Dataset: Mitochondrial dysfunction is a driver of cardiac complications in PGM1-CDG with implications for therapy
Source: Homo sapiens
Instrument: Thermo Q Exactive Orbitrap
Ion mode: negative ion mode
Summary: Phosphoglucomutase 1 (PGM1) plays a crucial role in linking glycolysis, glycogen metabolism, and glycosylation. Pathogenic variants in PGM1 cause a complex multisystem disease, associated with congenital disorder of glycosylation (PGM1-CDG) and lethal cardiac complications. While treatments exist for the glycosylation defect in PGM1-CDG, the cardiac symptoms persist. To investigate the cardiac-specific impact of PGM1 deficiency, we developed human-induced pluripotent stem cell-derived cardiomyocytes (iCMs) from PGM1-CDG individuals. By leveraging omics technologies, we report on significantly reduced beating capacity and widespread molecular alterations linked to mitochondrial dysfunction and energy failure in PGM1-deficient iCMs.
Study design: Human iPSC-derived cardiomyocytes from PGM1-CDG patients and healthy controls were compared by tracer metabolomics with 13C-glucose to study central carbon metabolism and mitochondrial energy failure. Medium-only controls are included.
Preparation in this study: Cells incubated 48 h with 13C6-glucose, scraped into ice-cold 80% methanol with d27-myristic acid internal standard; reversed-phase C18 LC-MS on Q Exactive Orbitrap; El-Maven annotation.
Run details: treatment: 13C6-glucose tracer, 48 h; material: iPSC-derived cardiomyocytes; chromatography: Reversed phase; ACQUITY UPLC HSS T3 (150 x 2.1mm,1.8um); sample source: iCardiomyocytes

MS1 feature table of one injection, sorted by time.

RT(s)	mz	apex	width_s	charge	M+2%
837	129.019	9.6e6	3	-	-
837	273.966	5.9e6	3	-	-
837	119.035	4.3e6	4	-	-
837	71.014	9.0e5	3	-	-
838	115.041	8.0e5	2	-	-
838	133.019	4.6e5	11	-	-
838	174.047	1.3e6	9	-	-
838	330.043	5.3e5	11	-	-
839	156.030	1.7e6	5	-	-
839	246.955	7.0e5	20	-	-
840	115.004	1.1e7	7	-	-
840	604.070	5.5e5	14	-	-
841	88.040	2.5e6	6	-	-
841	174.048	9.1e5	6	-	-
841	174.037	3.7e6	6	-	-
841	174.044	3.5e6	8	1	-
841	175.038	2.2e6	15	-	-
841	174.046	1.9e6	8	1	-
841	174.049	6.1e5	5	-	-
842	256.044	4.2e6	17	1	-
842	273.966	1.1e7	9	1	3
842	114.020	4.3e6	15	1	-
842	196.023	1.7e6	17	-	-
842	349.088	6.7e5	10	-	-
843	88.040	2.5e6	10	1	-
843	156.030	2.4e6	6	1	-
843	112.040	2.1e6	15	1	-
843	371.070	1.2e6	9	1	-
843	132.030	9.2e5	15	-	-
844	274.966	1.1e6	14	-	-
844	147.020	7.4e5	46	-	-
844	278.025	5.6e5	18	-	-
844	119.035	5.3e6	7	-	-
844	271.971	5.7e5	13	-	-
846	145.014	1.6e7	5	-	-
846	606.075	1.2e7	18	1	4
847	174.038	3.3e6	9	-	-
847	312.069	7.3e5	15	-	-
848	174.037	3.5e6	9	-	-
848	188.056	1.2e7	8	-	-
848	212.075	1.1e7	2	-	-
850	130.944	7.9e6	18	-	-
850	628.056	5.7e5	24	-	-
851	119.035	5.1e6	21	-	-
852	189.060	9.8e5	17	-	-
852	342.043	5.1e5	10	-	-
854	202.108	1.2e7	11	-	-
855	101.024	1.6e7	3	-	-
855	212.075	1.2e7	6	-	-
855	197.043	3.1e6	24	-	-
855	176.039	5.6e5	13	-	-
856	283.043	6.8e5	15	-	-
857	116.929	1.4e7	3	-	-
857	175.044	5.0e6	3	-	-
857	202.072	5.0e5	16	-	-
857	130.944	9.5e6	13	-	-
857	149.009	1.1e6	29	-	-
857	254.103	7.9e5	26	-	-
858	118.999	1.4e6	31	-	-
860	248.999	7.0e5	17	-	-
860	200.950	1.7e6	23	-	-
860	313.017	1.1e6	10	-	-
860	245.939	5.3e5	24	-	-
861	227.017	9.6e5	17	-	-
861	166.996	6.8e6	18	1	-
861	355.947	5.0e5	21	-	-
862	218.067	2.2e6	14	1	-
862	143.035	9.6e5	19	-	-
863	145.062	4.8e5	20	-	-
864	130.087	5.2e5	44	-	-
865	130.944	9.8e6	10	-	-
865	129.056	2.6e6	37	-	-
865	189.077	6.8e5	26	-	-
865	136.077	6.0e5	143	-	-
865	198.077	5.1e5	23	-	-
865	125.061	4.9e5	40	-	-
866	145.017	4.8e5	7	-	-
867	116.929	1.5e7	5	-	-
868	588.076	6.7e5	12	-	-
868	96.960	1.3e7	3	-	-
868	115.004	6.0e6	3	-	-
869	101.024	1.6e7	9	-	-
869	243.051	8.3e5	9	-	-
869	264.963	5.4e5	12	-	-
870	168.981	1.3e6	16	-	-
870	244.939	4.5e6	24	-	-
871	197.007	4.7e5	18	-	-
872	115.004	6.7e6	3	1	-
872	159.030	2.5e6	19	1	-
872	341.017	7.5e5	10	1	-
874	115.004	6.8e6	10	1	-
874	116.929	1.6e7	6	-	-
876	173.009	1.1e6	23	-	-
876	201.077	6.3e5	21	-	-
878	116.929	1.6e7	16	-	-
878	130.944	9.8e6	16	-	-
878	127.077	4.1e6	39	-	-
878	145.051	2.5e6	40	1	-
878	131.071	1.4e6	47	1	-
878	118.942	7.7e5	30	-	-
